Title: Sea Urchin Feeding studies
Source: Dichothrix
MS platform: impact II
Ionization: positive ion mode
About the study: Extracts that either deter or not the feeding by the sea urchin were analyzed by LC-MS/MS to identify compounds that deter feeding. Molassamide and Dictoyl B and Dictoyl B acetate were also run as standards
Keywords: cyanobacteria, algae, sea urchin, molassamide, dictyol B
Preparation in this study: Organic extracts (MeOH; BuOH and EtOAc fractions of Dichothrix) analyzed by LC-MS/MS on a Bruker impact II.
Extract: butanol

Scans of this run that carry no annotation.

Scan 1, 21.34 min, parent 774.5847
strong (>30%): 774.5858 104.1064
medium (5-30%): 132.1015 500.3942 514.3744 236.1496 771.6149
weak (<5%): 482.3832 144.1022

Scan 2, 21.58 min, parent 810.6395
strong (>30%): 810.6356
medium (5-30%): 236.1497 708.5415 514.4106 776.6412 792.6357
weak (<5%): 430.2802 144.1021

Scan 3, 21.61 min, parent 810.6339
strong (>30%): 810.6326
medium (5-30%): 236.1488 514.4097 708.5414 808.6122 776.6397
weak (<5%): 792.6322 144.1035

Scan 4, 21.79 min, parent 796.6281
strong (>30%): 104.1065 132.1013
medium (5-30%): 794.6474 776.6398 796.6302 184.0733 500.3965

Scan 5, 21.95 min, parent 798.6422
strong (>30%): 798.6436 104.1064 236.1492
medium (5-30%): 502.4104 184.0735 514.3752 764.6395 780.6356 796.6413 696.5396 498.3799 777.6437 556.4222 430.2803
weak (<5%): 86.0956

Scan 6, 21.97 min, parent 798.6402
strong (>30%): 798.6443 104.1068 236.1495
medium (5-30%): 502.4108 132.1015 184.0734 514.3755 764.6410 780.6323 696.5435 796.6419 498.3805 556.4213 777.6469 430.2815 484.4003 260.1494 162.1118
weak (<5%): 332.1705 86.0966

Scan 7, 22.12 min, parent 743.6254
strong (>30%): 743.6273 380.3166 116.0701 741.6132
medium (5-30%): 265.2524
weak (<5%): 70.0642

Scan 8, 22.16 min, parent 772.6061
strong (>30%): 104.1067 132.1016
medium (5-30%): 772.6078 178.1077

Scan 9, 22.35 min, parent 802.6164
strong (>30%): 802.6194 104.1066
medium (5-30%): 132.1014 184.0734
weak (<5%): 800.6008

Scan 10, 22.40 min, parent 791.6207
strong (>30%): 104.1067 184.0729 132.1013

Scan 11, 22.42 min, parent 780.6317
strong (>30%): 780.6339 778.6176
medium (5-30%): 236.1498 500.3952 104.1067 498.3806 516.3910 762.6247 144.1013
weak (<5%): 482.3859

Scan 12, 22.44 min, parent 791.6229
strong (>30%): 104.1066 132.1019 184.0735
medium (5-30%): 788.6317

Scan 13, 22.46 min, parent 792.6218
strong (>30%): 790.6183 104.1065
medium (5-30%): 132.1017 184.0731 792.6241

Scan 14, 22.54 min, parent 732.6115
strong (>30%): 732.6146 236.1504 472.3636
medium (5-30%): 498.3789 144.1021 446.3839

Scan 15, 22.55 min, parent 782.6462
strong (>30%): 780.6331 782.6469 236.1492 502.4106 764.6382 498.3800
medium (5-30%): 500.3949 514.3734 104.1070 144.1014 484.3995 480.3700 516.3921 184.0743
weak (<5%): 762.6245 496.3647

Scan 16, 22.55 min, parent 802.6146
strong (>30%): 802.6195 104.1066 184.0731
medium (5-30%): 132.1013
weak (<5%): 800.5929

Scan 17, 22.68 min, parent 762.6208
strong (>30%): 762.6235 760.6088
medium (5-30%): 104.1067 236.1495
weak (<5%): 474.3790

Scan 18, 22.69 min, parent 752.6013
strong (>30%): 752.6031 104.1068
medium (5-30%): 132.1017 184.0734
weak (<5%): 750.6228

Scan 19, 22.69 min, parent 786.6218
strong (>30%): 786.6248 104.1066
medium (5-30%): 184.0735 783.6530 765.6442
weak (<5%): 86.0953

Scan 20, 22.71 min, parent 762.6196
strong (>30%): 762.6236 760.6086
medium (5-30%): 104.1064 184.0731
weak (<5%): 500.3952 474.3795

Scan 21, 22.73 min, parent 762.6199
strong (>30%): 762.6232 760.6077
medium (5-30%): 104.1068 184.0731 236.1502
weak (<5%): 500.3942

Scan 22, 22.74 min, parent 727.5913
strong (>30%): 104.1068 132.1018
medium (5-30%): 184.0725
weak (<5%): 86.0967

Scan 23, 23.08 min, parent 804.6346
strong (>30%): 804.6354 104.1067 184.0733
medium (5-30%): 132.1019
weak (<5%): 802.6098

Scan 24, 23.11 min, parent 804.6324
strong (>30%): 804.6356 104.1067 184.0732
medium (5-30%): 132.1015
weak (<5%): 802.6064

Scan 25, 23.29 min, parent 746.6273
strong (>30%): 746.6298
medium (5-30%): 744.6178 460.4004
weak (<5%): 144.1017

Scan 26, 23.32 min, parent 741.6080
strong (>30%): 104.1067 738.6198 132.1016
medium (5-30%): 184.0730

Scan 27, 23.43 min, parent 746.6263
strong (>30%): 746.6287
medium (5-30%): 744.6139 460.4025 184.0741 380.3162
weak (<5%): 116.0707

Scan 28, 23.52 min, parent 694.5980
strong (>30%): 458.3854 694.5988
medium (5-30%): 236.1501 474.3806 144.1017
weak (<5%): 454.3525 440.3373 97.1010 83.0859

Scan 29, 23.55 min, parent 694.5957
strong (>30%): 694.5977 458.3847
medium (5-30%): 236.1496 474.3813 144.1021
weak (<5%): 454.3517 380.3185 97.1009 130.0497

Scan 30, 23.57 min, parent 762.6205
strong (>30%): 762.6243
medium (5-30%): 760.6095 184.0732 474.3797
weak (<5%): 522.3816 144.1025
